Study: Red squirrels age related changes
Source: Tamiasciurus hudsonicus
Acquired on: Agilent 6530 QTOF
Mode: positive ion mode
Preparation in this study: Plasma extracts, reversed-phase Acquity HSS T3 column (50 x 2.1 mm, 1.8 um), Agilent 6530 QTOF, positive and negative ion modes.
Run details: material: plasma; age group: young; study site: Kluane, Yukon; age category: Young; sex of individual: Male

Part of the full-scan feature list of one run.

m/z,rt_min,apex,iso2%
518.324,22.20,1.6e5,-
508.341,22.21,3.7e4,-
279.648,22.23,3.7e4,-
387.252,22.26,1.8e5,4
546.357,22.26,1.3e5,8
568.338,22.26,6.3e4,-
347.259,22.26,4.7e4,-
125.987,22.26,3.3e4,-
365.270,22.26,6.7e4,-
321.241,22.26,2.4e4,-
518.323,22.28,4.3e5,-
515.312,22.28,5.1e4,-
267.647,22.28,4.5e4,-
762.976,22.29,2.4e4,-
496.341,22.30,2.9e6,5
991.672,22.31,2.7e6,20
454.294,22.34,3.0e4,-
267.648,22.35,3.3e4,-
546.357,22.36,7.5e5,6
568.339,22.37,1.7e5,-
504.311,22.37,2.8e4,-
292.655,22.37,2.7e4,-
570.356,22.39,2.4e5,7
592.338,22.39,7.5e4,-
125.987,22.39,2.6e4,-
528.318,22.40,4.6e4,-
506.361,22.40,3.3e4,-
371.295,22.40,2.3e4,-
544.339,22.41,3.9e5,-
541.328,22.41,4.0e4,-
522.357,22.43,2.6e6,6
480.311,22.46,1.6e5,4
280.656,22.46,4.6e4,-
502.292,22.46,2.5e4,-
125.986,22.49,2.8e4,-
594.353,22.50,3.7e4,11
572.372,22.51,6.5e4,7
510.357,22.52,1.2e6,5
532.340,22.52,4.7e5,5
377.267,22.52,9.4e4,-
274.656,22.52,4.3e4,-
529.329,22.52,3.4e4,-
355.284,22.52,3.0e4,-
482.362,22.56,1.1e5,6
293.663,22.56,2.4e4,-
548.372,22.56,8.5e5,6
415.284,22.56,3.0e4,-
570.355,22.57,1.2e6,6
504.344,22.57,1.3e5,-
558.355,22.57,6.6e4,7
518.324,22.57,5.9e4,-
335.152,22.57,5.1e4,42
536.371,22.57,4.6e4,9
317.179,22.57,3.8e4,-
595.403,22.57,3.0e4,14
542.324,22.57,2.4e4,-
491.335,22.57,2.3e4,12
279.232,22.58,5.0e5,2
261.221,22.58,6.6e4,-
546.353,22.59,1.7e6,-
524.371,22.61,2.0e6,6
420.774,22.61,4.1e4,-
543.342,22.61,4.1e4,-
482.327,22.62,4.7e4,-
415.321,22.63,2.8e4,-
508.378,22.64,2.5e5,7
530.360,22.64,1.4e5,8
125.986,22.65,2.6e4,-
441.301,22.66,1.1e5,-
269.227,22.66,6.0e4,-
964.663,22.66,3.8e4,-
419.317,22.66,2.7e4,-
281.663,22.66,4.4e4,-
543.344,22.67,3.9e4,-
526.378,22.68,1.6e5,-
482.325,22.72,7.6e4,5
543.342,22.73,4.2e4,-
524.373,22.74,2.6e6,-
305.247,22.74,4.6e4,-
546.354,22.75,2.8e6,6
379.283,22.76,1.3e5,4
572.371,22.76,7.7e5,12
550.388,22.76,6.6e5,11
496.344,22.76,2.7e4,-
544.344,22.76,2.5e4,-
508.348,22.76,2.4e4,29
518.325,22.77,3.5e4,-
411.253,22.77,2.6e4,-
542.325,22.77,2.3e4,-
477.357,22.78,3.4e4,-
631.455,22.78,3.0e4,-
599.435,22.79,2.7e4,-
560.371,22.80,7.0e5,5
337.168,22.80,6.3e4,42
319.195,22.80,4.4e4,-
281.248,22.81,4.1e4,-
457.332,22.81,2.3e4,-
530.357,22.81,3.4e4,-
508.377,22.82,3.9e4,12
466.330,22.83,9.8e4,-
488.312,22.83,2.6e4,-
469.330,22.84,7.7e4,-
538.388,22.85,4.9e5,6
143.959,22.85,2.8e4,-
532.375,22.88,7.1e5,6
510.393,22.88,3.0e5,-
468.346,22.88,2.3e5,-
469.340,22.88,1.0e5,-
490.328,22.88,6.5e4,-
395.221,22.88,4.4e4,42
470.337,22.88,2.5e4,-
307.263,22.89,4.0e4,-
518.323,22.89,3.4e4,-
331.263,22.90,3.2e4,-
585.380,22.91,4.5e4,14
491.367,22.91,3.4e4,-
125.986,22.92,3.7e4,-
143.959,22.92,2.9e4,-
583.366,22.95,9.1e4,-
546.356,22.96,1.4e5,6
380.211,22.96,7.5e4,38
321.211,22.96,6.2e4,-
467.207,22.96,5.8e4,8
879.742,22.96,5.8e4,-
615.458,22.96,4.5e4,-
603.465,22.96,4.1e4,17
518.323,22.96,3.7e4,-
381.297,22.97,4.9e4,-
364.208,22.97,4.3e4,-
613.445,22.97,4.1e4,-
310.311,22.97,3.3e4,-
283.263,22.97,3.0e4,-
574.386,22.98,1.3e6,6
552.404,22.98,6.4e5,6
293.248,23.02,9.9e5,3
315.230,23.02,1.8e5,3
261.221,23.02,7.2e4,3
312.222,23.02,2.6e4,-
166.101,23.02,4.6e4,-
365.201,23.07,4.1e4,-
347.228,23.07,3.3e4,-
125.986,23.10,5.1e4,-
184.985,23.11,3.4e4,-
143.959,23.12,4.2e4,-
84.960,23.12,2.5e4,-
365.246,23.12,4.7e5,3
360.290,23.12,9.4e4,-
343.264,23.13,1.6e5,4
413.267,23.13,1.2e5,5
566.419,23.15,2.4e4,-
371.316,23.16,9.9e4,4
763.607,23.16,4.5e4,12
319.264,23.17,1.2e6,3
393.299,23.17,8.4e5,4
287.237,23.17,8.9e4,3
338.238,23.17,6.5e4,-
179.109,23.17,5.3e4,-
341.246,23.17,2.9e5,-
336.290,23.17,5.3e4,-
445.329,23.19,5.3e4,6
326.237,23.19,2.9e4,-
423.328,23.19,2.3e4,-
295.264,23.21,3.4e5,2
167.109,23.21,6.2e4,-
263.237,23.21,5.3e4,-
314.237,23.21,5.1e4,-
317.246,23.21,2.7e4,-
613.445,23.23,3.4e4,-
423.253,23.24,6.0e4,41
879.742,23.24,5.0e4,23
323.227,23.24,2.9e4,5
360.325,23.30,1.8e5,-
338.342,23.30,1.2e5,3
580.435,23.31,9.3e4,8
602.417,23.32,5.7e4,10
367.262,23.35,1.8e5,-
345.279,23.35,6.5e4,5
362.307,23.35,3.0e4,-
343.261,23.36,5.6e4,-
321.280,23.37,1.3e5,3
180.117,23.37,2.6e4,-
802.597,23.39,4.3e4,14
175.622,23.40,5.3e4,-
441.299,23.48,2.5e4,-
297.279,23.50,9.7e4,2
594.451,23.50,4.7e4,8
168.117,23.50,3.5e4,-
188.630,23.50,2.9e4,-
316.253,23.50,2.7e4,-
741.555,23.53,2.9e4,18
184.985,23.58,4.3e4,-
879.743,23.61,6.9e4,-
125.986,23.62,7.1e4,-
143.959,23.62,5.2e4,-
84.960,23.62,3.3e4,-
675.545,23.67,6.5e4,9
697.526,23.67,3.2e4,11
168.982,23.69,3.5e4,-
608.467,23.71,5.5e4,8
630.449,23.72,4.2e4,9
723.543,23.76,8.0e4,12
728.525,23.76,2.4e4,16
701.561,23.77,1.5e5,10
778.539,23.78,2.3e5,14
800.522,23.78,1.6e5,13
408.747,23.78,2.7e4,-
774.564,23.80,2.8e4,-
796.544,23.80,2.4e4,-
879.742,23.83,4.1e4,21
671.574,23.85,3.0e4,14
689.562,23.87,3.7e5,10
754.540,23.87,1.4e5,-
711.543,23.87,1.2e5,10
776.525,23.87,5.4e4,-
850.539,23.87,2.6e4,21
828.556,23.88,6.5e4,17
755.543,23.90,6.5e4,-
469.364,23.90,3.3e4,-
569.387,23.92,5.8e5,11
547.404,23.92,1.0e5,10
564.431,23.92,7.3e4,15
553.391,23.93,7.1e5,10
804.555,23.93,3.3e5,14
531.409,23.93,2.6e5,11
730.539,23.94,8.4e4,13
826.538,23.94,6.8e4,-
742.539,23.96,7.0e4,13
780.556,23.98,1.3e6,14
799.526,24.00,2.6e4,-
802.539,24.01,3.3e5,-
409.755,24.02,6.2e4,-
854.570,24.05,2.3e4,-
703.576,24.09,1.0e6,11
725.558,24.09,1.8e5,11
371.265,24.10,5.2e4,-
830.569,24.12,1.3e5,15
852.551,24.12,4.5e4,19
790.536,24.13,2.8e4,-
768.555,24.14,9.7e4,14
828.553,24.15,2.0e5,-
422.762,24.15,3.6e4,-
806.571,24.16,8.4e5,15
744.556,24.17,1.0e5,12
756.556,24.23,9.8e5,13
778.537,24.25,1.5e5,16
729.590,24.25,3.1e4,11
397.753,24.26,2.8e4,-
125.986,24.27,2.5e4,-
732.555,24.28,2.6e4,13
410.762,24.29,3.7e4,-
804.553,24.30,2.1e5,-
705.591,24.31,4.3e4,11
806.571,24.34,5.3e5,-
828.552,24.35,8.6e4,-
832.586,24.36,1.3e5,15
717.591,24.36,2.4e4,12
854.568,24.36,2.3e4,-
808.585,24.37,2.1e5,13
770.570,24.37,2.8e4,21
782.571,24.39,1.3e6,14
758.571,24.49,1.3e6,13
780.552,24.50,1.3e5,-
770.570,24.50,7.1e4,17
792.585,24.52,3.9e4,17
830.568,24.53,1.1e5,22
808.587,24.54,8.6e5,15
784.587,24.60,1.4e6,14
806.569,24.63,1.8e5,-
411.769,24.64,2.9e4,-
820.584,24.64,2.4e4,-
125.986,24.65,2.7e4,-
731.607,24.66,8.7e4,11
830.567,24.67,3.9e4,-
808.586,24.68,4.6e5,-
766.574,24.69,7.7e4,-
369.352,24.70,1.1e5,4
834.601,24.71,3.1e5,15
768.589,24.71,1.1e5,13
796.585,24.72,3.8e5,15
818.569,24.73,3.5e4,-
734.569,24.74,1.0e5,11
810.601,24.76,4.3e5,14
832.581,24.76,6.3e4,-
772.586,24.77,3.5e5,13
794.569,24.77,4.9e4,-
784.587,24.82,1.3e6,14
768.592,24.84,6.0e4,14
744.591,24.89,5.7e4,13
760.586,24.90,1.1e6,13
782.569,24.92,2.0e5,-
399.770,24.92,3.5e4,-
794.607,24.97,3.0e5,14
816.587,24.97,6.7e4,-
834.602,24.98,4.5e5,19
856.584,24.98,1.1e5,19
125.986,25.00,3.4e4,-
792.581,25.01,3.1e4,-
770.605,25.02,8.5e4,15
808.583,25.02,6.3e4,-
786.602,25.02,3.0e5,14
798.600,25.02,2.7e4,22
832.583,25.03,1.3e5,-
810.602,25.05,1.2e6,15
786.603,25.18,1.4e6,14
808.585,25.22,2.0e5,-
832.584,25.22,3.7e4,-
836.617,25.23,8.9e4,-
412.778,25.23,3.6e4,-
858.598,25.24,2.4e4,-
774.601,25.28,5.7e4,14
814.626,25.29,4.9e4,12
796.597,25.30,2.8e4,-
820.614,25.33,2.3e4,-
770.606,25.34,1.1e5,14
792.588,25.34,4.7e4,-
818.602,25.34,3.1e4,-
796.616,25.36,2.6e4,-
728.559,25.37,5.8e4,11
750.541,25.37,2.3e4,-
824.616,25.38,9.6e4,15
846.597,25.38,4.1e4,-
746.607,25.39,5.6e4,12
759.637,25.43,3.4e4,14
800.618,25.44,1.0e5,-
836.617,25.45,2.1e5,15
858.600,25.45,5.9e4,-
794.606,25.46,5.2e4,-
812.618,25.49,5.7e5,15
834.599,25.49,1.7e5,-
425.785,25.49,3.4e4,-
752.559,25.51,4.0e4,16
824.616,25.52,9.5e4,17
762.600,25.53,4.7e4,14
846.597,25.53,3.7e4,-
820.619,25.53,2.4e4,-
784.584,25.55,2.3e4,-
778.574,25.57,2.9e4,22
800.616,25.59,1.5e5,14
822.603,25.60,8.7e4,-
818.605,25.66,1.2e5,-
796.623,25.68,2.4e5,14
776.559,25.69,3.2e4,-
754.576,25.70,8.8e4,13
788.617,25.73,5.5e5,13
810.599,25.74,1.9e5,-
772.622,25.74,1.7e5,13
413.785,25.74,3.7e4,-
794.603,25.76,5.7e4,-
838.631,25.77,3.8e4,17
730.574,25.78,3.6e4,13
184.986,25.92,3.7e4,-
838.632,26.03,6.0e4,14
860.615,26.03,4.2e4,18
814.634,26.11,9.3e4,15
836.616,26.11,7.3e4,-
641.514,26.22,1.5e5,9
143.959,26.28,4.3e4,-
853.727,26.30,3.0e4,-
897.697,26.48,5.8e4,-
168.982,26.63,3.4e4,-
899.710,26.77,2.9e4,-
617.514,26.79,2.7e4,11
695.576,26.99,5.7e4,-
672.579,27.03,2.5e4,-
643.529,27.10,4.5e4,13
671.576,27.40,5.1e4,-
84.960,28.04,4.4e4,-
185.001,28.17,3.2e4,-
84.953,28.19,4.3e4,-
168.994,28.22,2.8e4,5
695.576,28.25,2.6e4,-
143.959,28.33,3.9e4,-
184.986,28.45,3.3e4,-
168.982,28.51,2.9e4,-
84.960,28.64,4.5e4,-
185.001,29.05,3.1e4,-
143.964,29.06,3.6e4,-
168.994,29.10,2.8e4,-
84.953,29.31,4.6e4,-
